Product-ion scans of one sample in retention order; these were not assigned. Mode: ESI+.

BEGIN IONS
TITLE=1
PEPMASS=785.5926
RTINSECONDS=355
184.0722 100
185.0757 5
598.4869 3
722.4804 3
781.5584 9
782.5670 20
783.5743 14
785.5860 8
END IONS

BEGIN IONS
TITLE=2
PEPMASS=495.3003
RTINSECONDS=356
80.9482 5
151.1084 7
184.8897 6
238.1464 4
240.1062 6
272.9779 6
273.2506 4
280.8589 7
380.7949 4
381.2873 6
408.7820 7
413.1774 7
426.8017 6
459.4242 5
461.4521 4
492.3304 4
493.3184 5
495.3004 100
END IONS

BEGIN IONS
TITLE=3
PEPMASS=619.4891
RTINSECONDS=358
122.1024 1
208.9589 1
289.9411 1
333.9449 1
337.2349 4
339.2502 19
340.2551 5
341.2505 2
393.9736 2
456.0080 1
469.6712 2
475.9911 1
477.9884 2
540.0074 11
616.4516 3
616.5849 2
617.4738 28
619.4915 100
END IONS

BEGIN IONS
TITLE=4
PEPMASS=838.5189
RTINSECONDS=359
146.9796 14
184.0740 100
185.0751 14
597.4845 34
603.5353 13
620.4083 12
649.2112 11
703.3825 12
721.4821 45
780.4869 11
780.5466 98
781.5439 35
782.5684 24
834.5973 17
835.5404 14
835.6069 51
836.6231 32
838.5092 49
END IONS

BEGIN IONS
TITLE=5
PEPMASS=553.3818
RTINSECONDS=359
99.0424 5
199.1328 4
201.1623 6
221.2241 4
265.2159 7
281.2503 5
283.0424 5
283.2778 5
330.2640 4
419.3903 5
497.4427 4
511.3888 4
533.4417 6
534.4635 6
550.6290 100
551.4714 4
551.6324 57
553.3753 19
END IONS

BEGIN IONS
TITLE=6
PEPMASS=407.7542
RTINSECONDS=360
86.0972 57
161.9814 49
172.1164 72
174.9882 60
183.1216 47
184.0697 49
185.0146 78
199.0231 51
214.0383 51
245.2265 59
312.0180 60
334.1713 90
335.1533 49
337.1711 100
343.1629 50
360.3256 51
365.1770 49
405.3476 74
END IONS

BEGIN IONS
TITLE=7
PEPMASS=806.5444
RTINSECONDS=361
146.9802 3
184.0722 100
185.0755 8
623.5154 4
804.5522 4
END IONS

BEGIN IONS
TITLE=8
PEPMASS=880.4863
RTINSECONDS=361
200.0750 11
246.9153 11
277.9635 9
284.0539 8
295.9802 8
303.9902 11
305.9802 100
306.9754 24
355.1164 10
502.3282 10
503.3283 9
569.2184 8
575.5054 18
627.2880 8
747.5175 9
800.0579 8
878.4995 10
880.4779 97
END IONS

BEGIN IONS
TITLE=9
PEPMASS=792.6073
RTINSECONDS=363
184.0728 100
185.0736 7
385.2682 3
478.3306 2
621.4992 2
653.5421 3
729.4868 4
730.4786 3
758.5797 6
780.5554 10
781.5578 6
782.5696 3
788.5643 14
789.5539 16
789.6547 3
790.5687 11
END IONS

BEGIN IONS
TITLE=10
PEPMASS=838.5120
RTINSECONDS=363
184.0732 95
209.0896 13
305.9874 11
478.3160 11
502.3146 10
559.5330 12
597.4827 26
598.4805 22
721.4843 55
722.4892 19
776.5895 10
780.5543 100
781.5575 68
782.5638 15
834.5924 11
835.6077 11
835.6638 16
838.5037 52
END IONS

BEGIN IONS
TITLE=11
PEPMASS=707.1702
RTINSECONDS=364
184.0726 47
185.0773 3
223.0627 3
281.0503 3
298.0854 3
300.0563 4
355.0756 3
356.0718 3
357.0696 5
359.0354 2
371.1008 6
372.1052 4
373.0996 5
429.0881 2
431.0927 5
703.5759 4
705.5853 11
707.1719 100
END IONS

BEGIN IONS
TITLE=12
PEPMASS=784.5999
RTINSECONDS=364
124.9997 2
146.9818 4
184.0721 100
185.0759 5
575.5025 3
597.4863 5
598.4875 5
721.4780 5
722.4799 4
780.5560 13
781.5580 20
782.5707 14
END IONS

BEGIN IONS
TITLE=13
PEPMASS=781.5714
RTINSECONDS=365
146.9814 8
184.0724 100
185.0752 4
575.5028 4
576.5060 2
597.4857 13
598.4924 4
721.4770 21
722.4821 8
END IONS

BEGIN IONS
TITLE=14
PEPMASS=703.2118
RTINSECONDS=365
123.0425 6
184.0719 100
186.0791 7
281.0468 8
297.0831 9
339.2909 9
355.0705 11
356.0063 6
356.0701 10
359.0302 12
364.2538 7
371.1003 18
372.1013 9
436.2849 9
445.1252 17
519.4084 7
653.4389 6
701.3738 9
END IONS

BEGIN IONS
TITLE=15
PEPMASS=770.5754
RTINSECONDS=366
184.0721 100
185.0781 17
186.0766 6
233.1104 4
307.2985 5
598.4898 4
601.4852 5
627.4174 6
627.4953 5
629.5466 10
630.5576 7
721.4682 7
758.5662 11
760.5858 5
766.5781 14
767.5820 31
768.5702 10
770.5657 10
END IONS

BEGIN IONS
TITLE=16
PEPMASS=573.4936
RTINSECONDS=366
81.0315 5
115.1098 6
137.0926 5
175.1466 6
271.2469 5
281.2396 6
333.1719 5
342.7737 6
343.1442 6
360.7860 5
405.3739 6
470.8418 5
478.3315 11
493.3461 5
521.4296 5
559.4845 7
571.4532 10
573.4976 100
END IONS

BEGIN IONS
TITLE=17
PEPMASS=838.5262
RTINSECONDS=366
184.0715 42
190.1250 8
597.4768 23
597.5118 11
599.4791 12
604.5565 8
659.5045 8
671.5371 9
721.4752 29
722.4763 13
736.3495 8
780.4942 8
780.5513 100
781.5487 48
782.5469 7
834.5858 22
835.6006 14
836.6194 9
END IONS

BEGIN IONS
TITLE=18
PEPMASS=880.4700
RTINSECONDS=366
184.0699 10
216.9260 6
305.9787 78
306.9792 21
341.1985 6
522.3394 6
535.1127 6
624.2215 7
759.5649 8
778.5367 7
780.3481 6
780.5519 10
815.5687 6
876.6155 7
877.4862 9
877.6982 7
878.4553 7
880.4802 100
END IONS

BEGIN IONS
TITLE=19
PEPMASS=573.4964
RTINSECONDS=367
115.1079 6
121.0711 6
128.9521 5
173.1510 6
177.0386 6
221.1178 5
285.2520 8
291.1741 5
297.2221 6
326.1345 6
343.2534 5
435.0374 5
443.3825 6
513.3799 5
559.4458 11
570.5770 9
571.4106 11
573.4985 100
END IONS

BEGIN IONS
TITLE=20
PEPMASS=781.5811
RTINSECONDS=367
146.9800 11
184.0721 100
185.0745 5
575.5013 8
597.4854 20
598.4877 7
721.4799 19
722.4794 8
723.4860 3
END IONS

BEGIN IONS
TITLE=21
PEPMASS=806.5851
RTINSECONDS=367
86.0954 3
146.9795 4
184.0717 100
185.0753 8
623.5026 7
747.4904 3
748.4951 3
804.5432 6
END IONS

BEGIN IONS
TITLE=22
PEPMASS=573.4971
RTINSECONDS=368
109.1016 5
124.0348 4
125.1318 5
128.9520 8
182.8955 4
207.1746 5
237.1259 4
264.2554 4
279.1511 5
408.3951 6
485.2787 4
498.1786 6
541.4663 4
557.4469 6
558.4555 4
559.4894 5
571.3873 6
573.4932 100
END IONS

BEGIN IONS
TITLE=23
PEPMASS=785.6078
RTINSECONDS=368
146.9790 3
184.0719 100
185.0755 8
598.4844 3
722.4824 3
781.5500 6
782.5646 12
783.5660 7
END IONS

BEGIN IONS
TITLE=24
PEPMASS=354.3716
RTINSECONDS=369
104.1023 4
142.9385 7
184.0737 5
185.0450 5
210.0365 6
284.2965 11
285.2874 6
286.3112 4
288.0841 6
336.3274 8
337.2388 4
354.3735 100
END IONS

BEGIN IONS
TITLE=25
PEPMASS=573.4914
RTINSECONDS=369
82.9437 6
101.0727 5
135.1129 5
168.0695 5
278.2127 6
278.2419 5
319.2021 5
389.3716 6
399.3314 5
405.3652 7
407.2635 5
478.3216 8
510.9621 5
527.9613 5
557.4467 10
559.4655 7
570.4587 6
573.4976 100
END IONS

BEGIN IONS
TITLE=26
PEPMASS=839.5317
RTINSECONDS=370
146.9798 13
184.0748 20
186.0688 10
465.2314 10
575.5095 21
576.5004 15
597.5001 11
598.4871 31
674.6332 11
721.4264 10
721.4742 29
722.5012 15
780.5591 100
781.5564 45
782.5739 11
836.1836 10
837.5710 11
837.7252 10
END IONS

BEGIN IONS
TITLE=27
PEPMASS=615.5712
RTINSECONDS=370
280.2685 40
321.2568 55
337.2500 45
339.2487 96
344.7959 38
369.3555 35
436.2734 35
441.3015 46
492.7682 43
493.2573 36
531.1969 39
535.4687 38
559.5175 100
560.5211 57
602.6089 68
608.9697 49
613.3632 52
613.4364 70
END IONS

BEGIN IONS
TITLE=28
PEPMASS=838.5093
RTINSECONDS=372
124.9962 9
146.9792 27
184.0732 81
191.0065 9
221.2224 8
483.8958 7
506.1787 8
575.5012 24
576.4955 10
597.4823 26
598.4955 9
721.4727 31
722.4786 25
780.5502 100
781.5682 22
834.6160 18
835.6086 11
838.5097 90
END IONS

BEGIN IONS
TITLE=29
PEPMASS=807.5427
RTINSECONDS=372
146.9777 4
184.0721 100
185.0766 7
601.5361 3
621.4908 3
623.4989 5
624.5052 3
745.4758 3
747.4893 5
748.4987 3
804.5663 5
805.5584 4
END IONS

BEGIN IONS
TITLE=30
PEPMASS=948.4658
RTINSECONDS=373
305.9778 20
341.2007 14
433.7599 16
597.4979 16
598.4974 12
621.4917 19
624.4824 11
711.3432 12
721.4819 45
722.4954 11
750.8019 11
780.5549 100
780.6197 18
781.5506 64
782.5702 21
830.5325 15
920.4667 15
946.4882 38
END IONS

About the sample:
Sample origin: Homo sapiens
Instrument: maXis
Preparation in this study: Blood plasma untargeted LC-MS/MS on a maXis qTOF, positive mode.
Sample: treatment: probe drugs (omeprazole, dextromethorphan, caffeine, midazolam); time: 060 min after dosing; method: LC-MS/MS positive mode maXis; clinical group: after antibiotics; material: blood plasma
Study: INN - Drug Metabolism Blood
